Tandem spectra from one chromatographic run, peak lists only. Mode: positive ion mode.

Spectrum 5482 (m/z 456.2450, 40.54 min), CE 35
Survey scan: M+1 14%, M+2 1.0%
**S >20%** 145.049	306.374	438.525
**M 5-20%** 276.856	412.324
**W <5%** 294.159

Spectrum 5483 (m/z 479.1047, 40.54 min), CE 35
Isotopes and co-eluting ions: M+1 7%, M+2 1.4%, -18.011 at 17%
**S >20%** 317.238	461.234
**M 5-20%** 433.420	435.132	443.173	460.532
**W <5%** 347.149

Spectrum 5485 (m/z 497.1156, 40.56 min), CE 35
**S >20%** 271.242	289.152	333.103	453.173
**M 5-20%** 253.101	315.124	479.283
**W <5%** 235.166

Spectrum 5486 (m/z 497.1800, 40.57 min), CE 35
**S >20%** 271.134	289.114	333.203	453.180
**M 5-20%** 253.141	315.134	479.271
**W <5%** 235.119

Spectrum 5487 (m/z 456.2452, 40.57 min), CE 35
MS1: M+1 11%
**S >20%** 145.068	438.152
**M 5-20%** 306.036	306.736	412.385	438.956

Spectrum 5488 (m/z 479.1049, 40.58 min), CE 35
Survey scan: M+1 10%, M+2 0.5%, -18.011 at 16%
**S >20%** 317.135	461.191
**M 5-20%** 331.366	347.285	425.302	435.241	460.504
**W <5%** 443.370

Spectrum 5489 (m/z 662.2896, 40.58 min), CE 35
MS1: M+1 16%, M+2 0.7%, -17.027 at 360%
**S >20%** 481.269	486.359	545.302	546.307	617.452	618.403	626.677	630.282	643.370	644.157

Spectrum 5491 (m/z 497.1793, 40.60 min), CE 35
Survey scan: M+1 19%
**S >20%** 271.092	289.203	333.164	453.174
**M 5-20%** 253.234	315.196
**W <5%** 479.319

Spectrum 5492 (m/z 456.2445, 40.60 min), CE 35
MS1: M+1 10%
**S >20%** 145.110	438.307
**M 5-20%** 412.260	419.220	439.261
**W <5%** 437.467

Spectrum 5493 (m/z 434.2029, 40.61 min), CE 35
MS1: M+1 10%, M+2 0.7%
**S >20%** 189.110	254.916	258.767	271.218	284.968	295.018	415.317	416.358
**M 5-20%** 219.277	391.152

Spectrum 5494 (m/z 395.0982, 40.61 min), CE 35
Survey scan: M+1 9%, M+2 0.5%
**S >20%** 146.928	188.999	213.052	231.059	255.047	377.096
**M 5-20%** 170.954	273.065	341.175	359.138

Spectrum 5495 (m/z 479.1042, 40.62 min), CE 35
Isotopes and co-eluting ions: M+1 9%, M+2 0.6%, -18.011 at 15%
**S >20%** 317.246	347.336	460.100	461.162
**M 5-20%** 313.169	415.046	419.269	431.339	433.382	442.729

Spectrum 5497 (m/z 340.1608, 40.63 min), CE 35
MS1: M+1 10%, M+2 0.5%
**S >20%** 231.107	304.847
**M 5-20%** 248.852	287.127

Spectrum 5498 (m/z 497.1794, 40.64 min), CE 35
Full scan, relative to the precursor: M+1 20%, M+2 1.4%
**S >20%** 271.200	289.173	333.201	453.188
**M 5-20%** 253.206	315.134
**W <5%** 235.180

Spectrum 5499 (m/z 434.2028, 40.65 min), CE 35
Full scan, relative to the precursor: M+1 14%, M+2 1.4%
**S >20%** 219.061	254.893	258.925	284.966	295.083
**M 5-20%** 189.002	201.038	240.852	415.300	416.205

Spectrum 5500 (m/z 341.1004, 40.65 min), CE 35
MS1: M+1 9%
**S >20%** 207.046	230.897	304.884
**M 5-20%** 248.878	287.028
**W <5%** 305.981

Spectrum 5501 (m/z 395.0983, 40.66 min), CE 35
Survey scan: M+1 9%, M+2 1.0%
**S >20%** 146.915	189.022	231.055	255.100	377.218
**M 5-20%** 171.070	212.980	237.124	273.164	359.231

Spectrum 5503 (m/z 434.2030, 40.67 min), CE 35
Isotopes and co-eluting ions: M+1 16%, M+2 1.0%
**S >20%** 189.119	201.088	219.130	254.983	258.951	284.992	295.089
**M 5-20%** 132.986	240.991	415.150

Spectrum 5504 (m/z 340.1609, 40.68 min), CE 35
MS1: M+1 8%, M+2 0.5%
**S >20%** 230.988	304.915
**M 5-20%** 207.030	249.045	287.051	304.197

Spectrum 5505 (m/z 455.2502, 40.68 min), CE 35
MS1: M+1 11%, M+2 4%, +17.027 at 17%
**S >20%** 293.168	323.247	411.277	437.192
**M 5-20%** 275.099	291.267	321.117	324.879	432.217	446.340

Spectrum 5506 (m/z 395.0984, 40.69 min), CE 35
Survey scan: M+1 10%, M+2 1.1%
**S >20%** 146.950	189.070	213.016	231.082	255.116	377.094
**M 5-20%** 170.969	186.995	273.179	291.124

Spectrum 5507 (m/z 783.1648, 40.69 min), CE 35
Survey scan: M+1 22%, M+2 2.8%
**S >20%** 287.177	535.227
**M 5-20%** 301.153	329.257	517.078	764.524	765.308
**W <5%** 302.131	746.393

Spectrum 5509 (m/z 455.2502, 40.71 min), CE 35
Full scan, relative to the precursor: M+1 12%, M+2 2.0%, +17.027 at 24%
**S >20%** 290.306	323.191	411.312	437.261
**M 5-20%** 207.024	275.181	289.215	293.132	389.653	436.467

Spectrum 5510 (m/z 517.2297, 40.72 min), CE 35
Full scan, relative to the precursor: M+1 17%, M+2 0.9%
**S >20%** 385.226	481.436	499.345
**M 5-20%** 223.156	355.153	365.273	427.251	459.245	469.981	473.282

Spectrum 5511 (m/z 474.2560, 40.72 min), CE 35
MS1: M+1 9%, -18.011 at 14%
**S >20%** 163.068	324.803
**M 5-20%** 324.169	456.534

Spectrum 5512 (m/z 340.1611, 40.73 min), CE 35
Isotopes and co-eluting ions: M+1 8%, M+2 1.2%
**S >20%** 230.984	304.900
**M 5-20%** 207.116	248.897	287.146
**W <5%** 127.014	147.099	321.144	322.225

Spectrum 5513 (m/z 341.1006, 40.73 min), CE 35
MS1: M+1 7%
**S >20%** 207.012	304.859
**M 5-20%** 230.915	287.028
**W <5%** 248.898	305.963

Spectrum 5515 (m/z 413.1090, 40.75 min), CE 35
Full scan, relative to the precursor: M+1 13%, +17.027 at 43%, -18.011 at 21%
**S >20%** 369.210	394.123	395.254
**M 5-20%** 233.144	239.210	297.164	309.276	325.677	339.389	381.229

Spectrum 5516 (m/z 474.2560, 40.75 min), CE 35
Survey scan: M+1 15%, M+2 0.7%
**S >20%** 163.028
**M 5-20%** 294.741	456.522

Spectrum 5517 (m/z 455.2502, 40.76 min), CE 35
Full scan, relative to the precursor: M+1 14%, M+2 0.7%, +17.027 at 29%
**S >20%** 323.189	389.408	411.247	437.163
**M 5-20%** 161.049	293.256	332.912	394.210	419.253	444.754

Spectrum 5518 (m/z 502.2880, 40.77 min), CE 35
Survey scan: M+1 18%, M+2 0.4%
**S >20%** 163.067

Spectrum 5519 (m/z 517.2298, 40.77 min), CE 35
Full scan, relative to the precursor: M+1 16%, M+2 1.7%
**S >20%** 355.239	385.236	473.229	481.235	499.329
**M 5-20%** 309.201	365.219	437.377	441.424	505.593

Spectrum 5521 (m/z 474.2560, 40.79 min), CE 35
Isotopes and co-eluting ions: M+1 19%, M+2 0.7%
**S >20%** 163.053	324.858
**M 5-20%** 294.886	324.029

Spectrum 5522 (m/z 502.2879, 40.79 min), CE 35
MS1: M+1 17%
**S >20%** 163.032
**M 5-20%** 295.091

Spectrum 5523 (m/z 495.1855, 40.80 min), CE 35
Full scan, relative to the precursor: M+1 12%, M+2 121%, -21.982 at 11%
**S >20%** 449.968	451.184	476.651	477.345
**M 5-20%** 319.293	363.147	365.230	405.230	466.509	485.994

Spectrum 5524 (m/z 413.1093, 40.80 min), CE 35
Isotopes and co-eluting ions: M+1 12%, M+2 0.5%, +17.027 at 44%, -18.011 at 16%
**S >20%** 351.293	369.205	395.352
**M 5-20%** 271.190	311.153	346.236	362.239	367.313	375.411	403.330

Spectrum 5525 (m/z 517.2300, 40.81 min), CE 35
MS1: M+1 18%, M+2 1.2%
**S >20%** 307.038	365.176	385.207	473.393	499.303
**M 5-20%** 355.371	471.321	480.200	481.316	500.454

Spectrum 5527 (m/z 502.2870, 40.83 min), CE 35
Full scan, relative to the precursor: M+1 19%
**S >20%** 163.030

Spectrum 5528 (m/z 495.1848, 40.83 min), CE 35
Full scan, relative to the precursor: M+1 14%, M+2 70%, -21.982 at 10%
**S >20%** 451.382	477.311
**M 5-20%** 247.107	319.236	327.330	347.192	363.223	435.301	437.259	459.379

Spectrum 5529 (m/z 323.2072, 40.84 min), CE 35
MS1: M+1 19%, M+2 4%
**S >20%** 268.210	291.217	296.363	305.209
**M 5-20%** 161.129	263.008	275.192	277.128	299.766	307.114

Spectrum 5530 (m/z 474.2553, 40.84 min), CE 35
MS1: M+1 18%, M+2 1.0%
**S >20%** 162.974	163.951	324.945	457.187
**M 5-20%** 271.150	313.151	325.807	389.299	408.407	409.352

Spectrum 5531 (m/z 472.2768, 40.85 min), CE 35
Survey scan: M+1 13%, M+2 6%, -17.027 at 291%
**S >20%** 399.411	426.126	427.991	435.335	454.487
**M 5-20%** 223.261	241.887	265.233	351.907	381.014

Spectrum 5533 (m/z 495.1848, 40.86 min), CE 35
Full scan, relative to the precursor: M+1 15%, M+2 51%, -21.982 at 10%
**S >20%** 318.267	319.215	363.159	451.004	477.174
**M 5-20%** 228.964	289.248	378.866	392.966	445.924

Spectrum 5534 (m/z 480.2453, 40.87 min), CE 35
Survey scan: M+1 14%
**S >20%** 347.189	348.284
**M 5-20%** 317.204	318.093	389.370	462.366
**W <5%** 349.256

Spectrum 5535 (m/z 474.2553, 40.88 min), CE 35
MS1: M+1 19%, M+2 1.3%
**S >20%** 163.020	164.077	313.346	457.162
**M 5-20%** 248.121	295.110
**W <5%** 296.000	343.327	394.934	430.075

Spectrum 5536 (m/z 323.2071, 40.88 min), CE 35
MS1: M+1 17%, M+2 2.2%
**S >20%** 275.137	291.139	305.230
**M 5-20%** 161.010	201.226	207.132	251.122	263.118	287.260	313.945

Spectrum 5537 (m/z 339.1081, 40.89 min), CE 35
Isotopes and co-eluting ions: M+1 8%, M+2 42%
**S >20%** 146.928
**W <5%** 321.178

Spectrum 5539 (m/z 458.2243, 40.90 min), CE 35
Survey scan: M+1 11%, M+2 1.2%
**S >20%** 320.949	338.798
**M 5-20%** 163.064	303.076	320.322	439.297	440.323	449.658
**W <5%** 211.098

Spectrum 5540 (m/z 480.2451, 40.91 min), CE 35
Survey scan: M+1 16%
**S >20%** 347.236	348.242
**M 5-20%** 317.214	318.183	389.223

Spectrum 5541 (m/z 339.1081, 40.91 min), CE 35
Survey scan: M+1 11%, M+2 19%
**S >20%** 146.931
**M 5-20%** 321.229

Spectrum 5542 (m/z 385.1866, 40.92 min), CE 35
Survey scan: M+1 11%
**S >20%** 223.112

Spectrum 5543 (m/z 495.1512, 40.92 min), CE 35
**S >20%** 363.320	405.464	435.199	451.390	477.368	486.038
**M 5-20%** 318.983	388.118	459.271	476.308

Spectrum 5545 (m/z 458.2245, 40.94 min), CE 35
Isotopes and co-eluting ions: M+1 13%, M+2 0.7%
**S >20%** 320.991	338.928	440.169
**M 5-20%** 162.939	303.204	320.335	338.269	356.113	376.293	440.859

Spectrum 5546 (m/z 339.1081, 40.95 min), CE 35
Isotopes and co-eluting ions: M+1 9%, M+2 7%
**S >20%** 146.901
**W <5%** 321.189

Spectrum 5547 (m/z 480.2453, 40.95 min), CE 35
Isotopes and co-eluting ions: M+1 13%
**S >20%** 347.264	348.300	462.019
**M 5-20%** 185.033	315.329	317.245	318.245	390.475	414.022	434.152

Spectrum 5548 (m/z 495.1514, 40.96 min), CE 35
**S >20%** 319.386	347.205	477.282
**M 5-20%** 247.109	361.241	372.441	393.119	405.295	435.717	451.351

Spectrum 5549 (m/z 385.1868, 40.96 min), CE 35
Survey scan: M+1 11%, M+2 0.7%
**S >20%** 223.096

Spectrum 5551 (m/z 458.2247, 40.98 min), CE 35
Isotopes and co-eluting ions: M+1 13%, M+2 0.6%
**S >20%** 320.955	338.947
**M 5-20%** 145.055	162.848	192.120	295.211	307.216	320.309	448.707
**W <5%** 302.768

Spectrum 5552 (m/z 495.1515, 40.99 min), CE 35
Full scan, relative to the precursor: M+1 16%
**S >20%** 291.267	319.097	347.335	363.166	405.101	435.103	451.290	476.749	477.425
**M 5-20%** 365.239

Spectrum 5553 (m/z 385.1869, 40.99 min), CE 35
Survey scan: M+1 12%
**S >20%** 223.114

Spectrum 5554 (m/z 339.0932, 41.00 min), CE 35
**S >20%** 146.896
**M 5-20%** 321.099

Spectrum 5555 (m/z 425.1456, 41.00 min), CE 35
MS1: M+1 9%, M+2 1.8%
**S >20%** 276.089	293.012	303.202	406.189	407.296
**M 5-20%** 177.076	263.231	274.895	277.053	343.191

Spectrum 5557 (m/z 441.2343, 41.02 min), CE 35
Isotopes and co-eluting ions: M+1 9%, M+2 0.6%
**S >20%** 193.076	397.265	423.264
**M 5-20%** 289.152	367.817	395.247
**W <5%** 221.038	223.064	259.066

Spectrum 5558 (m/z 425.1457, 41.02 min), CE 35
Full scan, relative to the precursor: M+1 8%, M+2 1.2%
**S >20%** 176.993	276.174	277.144	303.021	349.258	381.288	406.473	407.319
**M 5-20%** 263.266	389.203

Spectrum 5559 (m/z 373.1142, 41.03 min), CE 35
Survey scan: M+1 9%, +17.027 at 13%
**S >20%** 355.045
**M 5-20%** 132.982	196.899	281.990	310.173	327.058	329.229	337.020	350.139	363.912

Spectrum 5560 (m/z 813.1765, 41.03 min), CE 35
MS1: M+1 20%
**S >20%** 317.117	565.266	780.316	781.349
**M 5-20%** 433.247	479.254	547.013	681.169	794.522	795.253

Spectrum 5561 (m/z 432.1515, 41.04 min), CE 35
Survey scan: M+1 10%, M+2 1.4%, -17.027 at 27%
**S >20%** 230.944	248.913	257.136	379.037	396.976	414.749
**M 5-20%** 126.939	213.052	275.115	413.222

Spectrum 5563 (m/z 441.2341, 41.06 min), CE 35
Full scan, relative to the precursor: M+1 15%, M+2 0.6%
**S >20%** 193.052	397.366	423.325
**M 5-20%** 279.183	405.032	409.902
**W <5%** 165.044	319.259

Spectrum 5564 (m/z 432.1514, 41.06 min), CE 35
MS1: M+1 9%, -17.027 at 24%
**S >20%** 126.939	230.983	248.869	257.119	379.043	396.841	413.236	415.051
**M 5-20%** 275.007	414.256

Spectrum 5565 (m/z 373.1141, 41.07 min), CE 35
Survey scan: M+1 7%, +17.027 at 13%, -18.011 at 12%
**S >20%** 345.213	354.413	355.272	363.869
**M 5-20%** 191.100	210.107	253.141	301.301	322.248	326.990

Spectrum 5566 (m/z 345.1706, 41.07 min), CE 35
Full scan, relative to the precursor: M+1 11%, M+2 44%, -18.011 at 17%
**S >20%** 327.263
**M 5-20%** 136.993	212.974	299.083	309.106
**W <5%** 295.299	301.142

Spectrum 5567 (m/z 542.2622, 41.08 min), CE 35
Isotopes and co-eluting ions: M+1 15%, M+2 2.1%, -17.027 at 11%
**S >20%** 327.157	345.173	362.918	523.477	524.374
**M 5-20%** 295.123	362.298	379.242	380.354	496.135

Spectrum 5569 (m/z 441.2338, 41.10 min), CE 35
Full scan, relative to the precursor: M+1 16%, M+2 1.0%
**S >20%** 193.082	423.312
**M 5-20%** 165.088	369.090	395.267	397.373	432.399

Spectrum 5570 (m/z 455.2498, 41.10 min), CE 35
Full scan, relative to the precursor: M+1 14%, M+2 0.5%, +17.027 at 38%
**S >20%** 411.324	437.242
**M 5-20%** 287.100
**W <5%** 275.144

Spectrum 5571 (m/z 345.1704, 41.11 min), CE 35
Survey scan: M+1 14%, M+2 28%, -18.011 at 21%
**S >20%** 327.231
**M 5-20%** 299.116	309.073
**W <5%** 165.002	213.038	295.089

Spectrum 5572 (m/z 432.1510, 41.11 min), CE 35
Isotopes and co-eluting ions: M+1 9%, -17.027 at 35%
**S >20%** 230.953	249.045	257.127	378.937	396.984	415.072
**M 5-20%** 127.018	275.120	301.095	413.279

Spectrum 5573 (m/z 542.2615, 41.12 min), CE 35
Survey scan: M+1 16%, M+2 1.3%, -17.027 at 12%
**S >20%** 327.178	345.097	362.287	362.898	523.368	524.264
**M 5-20%** 379.336	380.296	405.167	411.337

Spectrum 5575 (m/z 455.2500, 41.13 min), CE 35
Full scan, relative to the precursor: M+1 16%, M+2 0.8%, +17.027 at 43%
**S >20%** 287.090	411.308	437.237
**M 5-20%** 293.202	303.153	305.351	307.221	397.165	409.143	419.086

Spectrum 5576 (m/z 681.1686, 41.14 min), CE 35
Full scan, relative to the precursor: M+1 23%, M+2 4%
**S >20%** 271.105	433.167	519.263	595.118
**M 5-20%** 637.241	663.218

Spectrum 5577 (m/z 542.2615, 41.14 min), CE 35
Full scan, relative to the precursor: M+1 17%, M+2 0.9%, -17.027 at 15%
**S >20%** 327.253	345.047	362.774	524.343
**M 5-20%** 379.307	406.228	523.068	532.639
**W <5%** 380.181	411.271

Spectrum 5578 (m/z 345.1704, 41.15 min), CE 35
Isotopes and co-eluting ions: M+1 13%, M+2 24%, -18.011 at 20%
**S >20%** 327.102
**M 5-20%** 295.262	299.175	309.106
**W <5%** 164.940

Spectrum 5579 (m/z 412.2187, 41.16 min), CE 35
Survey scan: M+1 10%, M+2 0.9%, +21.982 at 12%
**S >20%** 263.091	275.146	293.007	294.865	310.947	394.282
**M 5-20%** 250.115	258.870	380.335	395.303

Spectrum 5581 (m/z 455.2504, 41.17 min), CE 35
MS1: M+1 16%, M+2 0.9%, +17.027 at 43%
**S >20%** 305.126	409.199	411.333	437.279
**M 5-20%** 275.260	287.066	293.152	422.921	427.443	446.744

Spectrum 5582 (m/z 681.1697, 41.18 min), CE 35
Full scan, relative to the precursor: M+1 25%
**S >20%** 271.114	433.143	519.248	595.153
**M 5-20%** 637.148	663.217

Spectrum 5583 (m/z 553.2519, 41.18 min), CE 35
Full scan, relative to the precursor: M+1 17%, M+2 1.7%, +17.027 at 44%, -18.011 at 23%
**S >20%** 405.331	423.305	493.214	535.250
**M 5-20%** 301.184	391.212	489.280	517.081	522.840	534.195

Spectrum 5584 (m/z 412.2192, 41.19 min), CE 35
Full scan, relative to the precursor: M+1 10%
**S >20%** 213.246	293.117	295.000	310.812	393.335	394.157
**M 5-20%** 223.175	266.142	275.049	315.230

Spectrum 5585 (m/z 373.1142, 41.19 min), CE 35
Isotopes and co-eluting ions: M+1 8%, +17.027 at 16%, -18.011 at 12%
**S >20%** 186.939	327.186	355.274
**M 5-20%** 197.056	210.113	284.762	310.055	329.221	337.259	345.263

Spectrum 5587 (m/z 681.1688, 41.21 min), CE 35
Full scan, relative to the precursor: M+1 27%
**S >20%** 271.076	433.178	519.174	595.116
**M 5-20%** 637.148	663.198

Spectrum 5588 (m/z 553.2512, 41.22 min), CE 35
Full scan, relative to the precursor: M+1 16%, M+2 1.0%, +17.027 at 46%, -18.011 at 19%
**S >20%** 405.225	423.223	535.263
**M 5-20%** 369.288	377.292	387.215	391.310	487.115	493.476	523.135

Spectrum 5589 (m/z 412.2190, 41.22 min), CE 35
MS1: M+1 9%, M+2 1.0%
**S >20%** 275.258	292.980	295.096	311.145	393.948
**M 5-20%** 213.231	245.252	258.876	376.275	380.288

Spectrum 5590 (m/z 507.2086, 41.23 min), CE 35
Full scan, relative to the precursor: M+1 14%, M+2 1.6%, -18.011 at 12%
**S >20%** 327.243	345.337	355.389	361.113	373.228	375.236	471.257	477.243	477.909	489.373

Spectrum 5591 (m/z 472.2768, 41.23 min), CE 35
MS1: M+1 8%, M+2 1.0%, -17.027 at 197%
**S >20%** 295.354	302.147	341.224	406.828	422.378	428.155	429.229	436.149	454.423	463.989

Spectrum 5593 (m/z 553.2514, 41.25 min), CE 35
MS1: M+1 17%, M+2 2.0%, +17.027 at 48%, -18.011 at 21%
**S >20%** 387.225	405.208	423.281	535.212
**M 5-20%** 301.074	377.328	391.431	493.228	517.081	523.122

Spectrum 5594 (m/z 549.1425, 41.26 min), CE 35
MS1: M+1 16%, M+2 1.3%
**S >20%** 211.035	301.086	459.116	463.133
**M 5-20%** 178.136	178.960	213.032	503.200	505.188	531.150

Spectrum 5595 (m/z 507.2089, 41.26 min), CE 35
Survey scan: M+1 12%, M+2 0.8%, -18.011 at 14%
**S >20%** 489.308
**M 5-20%** 330.979	373.117	434.771	459.100	461.305	468.762	471.499	475.485	476.336

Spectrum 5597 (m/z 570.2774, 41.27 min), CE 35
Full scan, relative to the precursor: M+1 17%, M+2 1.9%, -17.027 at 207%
**S >20%** 489.088	507.013	535.226	552.226	552.962
**M 5-20%** 327.232	345.095	471.243	534.611	551.455

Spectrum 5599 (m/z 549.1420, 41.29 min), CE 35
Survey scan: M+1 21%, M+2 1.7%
**S >20%** 211.017	301.064	459.094	463.200
**M 5-20%** 178.117	178.983	213.055	503.238	505.292	531.318

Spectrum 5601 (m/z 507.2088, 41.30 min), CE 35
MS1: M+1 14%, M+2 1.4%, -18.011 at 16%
**S >20%** 442.042	489.146
**M 5-20%** 325.254	327.072	330.200	345.078	375.194	395.019	461.207	479.508

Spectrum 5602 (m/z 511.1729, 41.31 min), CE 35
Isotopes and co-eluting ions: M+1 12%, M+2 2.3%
**S >20%** 493.222
**M 5-20%** 335.304

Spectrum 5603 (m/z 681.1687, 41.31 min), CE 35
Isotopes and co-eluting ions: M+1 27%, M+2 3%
**S >20%** 271.131	433.172	434.152	519.161	595.127
**M 5-20%** 272.184	520.266	596.247	637.191	663.246

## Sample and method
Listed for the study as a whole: Petroselinum crispum, blank sample
Acquired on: LTQ-FT (Thermo Fisher Scientific)
Sample: tissue: shoot; cultivar: Paramount; treatment: cultivation shelf grown, 15N labeled; organism: Petroselinum crispum
Title: LC-MS analysis of parsley
Repository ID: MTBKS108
